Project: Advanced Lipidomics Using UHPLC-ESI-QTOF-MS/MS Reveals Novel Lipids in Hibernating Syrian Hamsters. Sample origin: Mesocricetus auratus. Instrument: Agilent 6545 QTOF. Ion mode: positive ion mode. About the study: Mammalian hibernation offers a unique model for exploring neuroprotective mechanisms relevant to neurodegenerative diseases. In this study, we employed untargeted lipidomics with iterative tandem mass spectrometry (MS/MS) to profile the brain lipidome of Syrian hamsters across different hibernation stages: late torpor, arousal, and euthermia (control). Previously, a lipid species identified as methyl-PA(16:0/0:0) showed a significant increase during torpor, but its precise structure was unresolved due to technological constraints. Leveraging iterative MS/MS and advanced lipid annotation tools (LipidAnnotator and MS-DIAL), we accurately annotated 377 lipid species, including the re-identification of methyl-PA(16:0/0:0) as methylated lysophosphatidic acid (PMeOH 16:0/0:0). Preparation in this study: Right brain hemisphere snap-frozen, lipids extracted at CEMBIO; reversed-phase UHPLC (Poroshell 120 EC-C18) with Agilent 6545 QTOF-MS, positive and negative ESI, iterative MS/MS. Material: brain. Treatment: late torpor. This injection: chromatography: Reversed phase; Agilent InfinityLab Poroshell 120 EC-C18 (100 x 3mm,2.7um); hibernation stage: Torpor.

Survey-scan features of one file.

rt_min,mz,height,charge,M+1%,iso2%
0.69,327.080,6.3e4,-,-,-
0.69,305.098,4.3e4,-,-,-
0.69,363.150,7.4e3,-,-,-
0.70,234.097,3.6e4,-,-,-
0.70,372.142,1.7e4,-,-,-
0.70,248.113,1.4e4,-,-,-
0.72,130.050,3.5e5,1,5,-
0.72,148.061,1.2e5,1,5,-
0.72,102.055,4.3e4,-,-,-
0.72,172.060,2.9e4,-,-,-
0.72,147.077,2.0e4,-,-,-
0.72,358.126,1.4e4,-,-,-
0.72,129.066,1.1e4,-,-,-
0.72,262.129,1.1e4,-,-,-
0.72,292.103,1.0e4,-,-,-
0.72,276.144,9.7e3,-,-,-
0.72,170.081,8.2e3,-,-,-
0.72,176.092,7.6e3,-,-,-
0.72,261.145,7.5e3,-,-,-
0.72,204.123,7.4e3,-,-,-
0.72,330.095,7.3e3,-,-,-
0.72,134.045,6.9e3,-,-,-
0.74,132.077,8.9e5,1,4,-
0.74,162.113,1.2e5,1,7,-
0.74,160.133,3.6e4,-,-,-
0.75,104.108,8.1e6,1,5,-
0.75,134.118,1.1e5,1,6,-
0.75,453.210,3.8e4,1,18,-
0.75,170.033,3.1e4,-,-,-
0.75,497.237,3.0e4,1,21,-
0.75,126.022,2.9e4,-,-,-
0.75,136.048,2.4e4,-,-,-
0.75,541.262,2.3e4,-,-,-
0.75,432.281,1.7e4,1,22,-
0.75,585.289,1.6e4,-,-,-
0.75,102.092,1.6e4,-,-,-
0.75,154.059,1.4e4,-,-,-
0.75,388.254,1.4e4,1,19,-
0.75,307.044,1.1e4,1,11,-
0.75,146.117,8.0e3,-,-,-
0.75,191.041,6.6e3,-,-,-
0.77,221.186,9.8e4,1,10,-
0.77,409.184,3.4e4,1,16,-
0.77,365.158,2.6e4,-,-,-
0.77,137.046,2.3e4,1,8,-
0.77,207.207,2.2e4,-,-,-
0.77,162.149,2.0e4,-,-,-
0.77,321.131,1.6e4,-,-,-
0.77,114.066,1.2e4,-,-,-
0.77,156.042,1.2e4,-,-,-
0.77,136.941,1.1e4,-,-,-
0.77,116.071,9.9e3,-,-,-
0.77,207.015,8.0e3,-,-,-
0.77,222.988,7.5e3,-,-,-
0.77,344.228,6.7e3,-,-,-
0.79,253.210,1.5e4,-,-,-
0.80,123.055,1.0e4,-,-,-
0.82,202.180,1.7e4,-,-,-
0.82,216.159,1.3e4,-,-,-
0.82,120.081,1.2e4,-,-,-
0.84,331.117,5.0e4,1,17,9
0.84,293.161,4.1e4,1,17,-
0.84,203.140,1.1e4,-,-,-
0.84,291.145,6.6e3,-,-,-
0.85,351.214,3.4e4,1,18,-
0.85,148.097,8.3e3,1,14,-
0.85,247.165,6.6e3,-,-,-
0.87,217.155,3.5e4,-,-,-
0.87,215.139,3.3e4,-,-,-
0.87,303.192,1.1e4,-,-,-
0.87,271.165,9.0e3,-,-,-
0.87,174.149,8.6e3,-,-,-
0.87,156.138,6.4e3,-,-,-
0.92,231.170,2.9e4,1,12,-
0.94,284.197,9.1e3,-,-,-
0.94,425.264,6.8e3,1,29,-
0.97,369.274,8.2e3,-,-,-
0.97,311.222,6.6e3,1,26,-
0.99,184.073,2.8e4,-,-,-
0.99,245.186,2.0e4,-,-,-
0.99,293.211,8.8e3,-,-,-
1.02,175.119,4.4e4,1,7,-
1.02,373.270,8.7e3,1,24,-
1.04,357.275,1.4e4,1,24,-
1.05,384.310,7.6e3,-,-,-
1.07,473.266,1.4e6,1,25,4
1.07,415.212,1.9e5,1,22,4
1.07,432.238,7.7e4,1,22,-
1.07,119.090,2.4e4,1,10,-
1.07,489.296,1.0e4,1,26,-
1.10,259.201,7.6e3,1,14,-
1.13,387.285,2.0e4,1,21,-
1.15,371.290,3.8e4,1,22,-
1.15,340.259,1.2e4,-,-,-
1.17,369.275,1.3e4,1,24,-
1.20,554.345,9.4e3,1,29,9
1.22,538.350,1.7e4,1,29,7
1.22,478.293,1.2e4,1,29,-
1.22,494.288,1.2e4,1,23,-
1.22,295.227,9.5e3,1,21,-
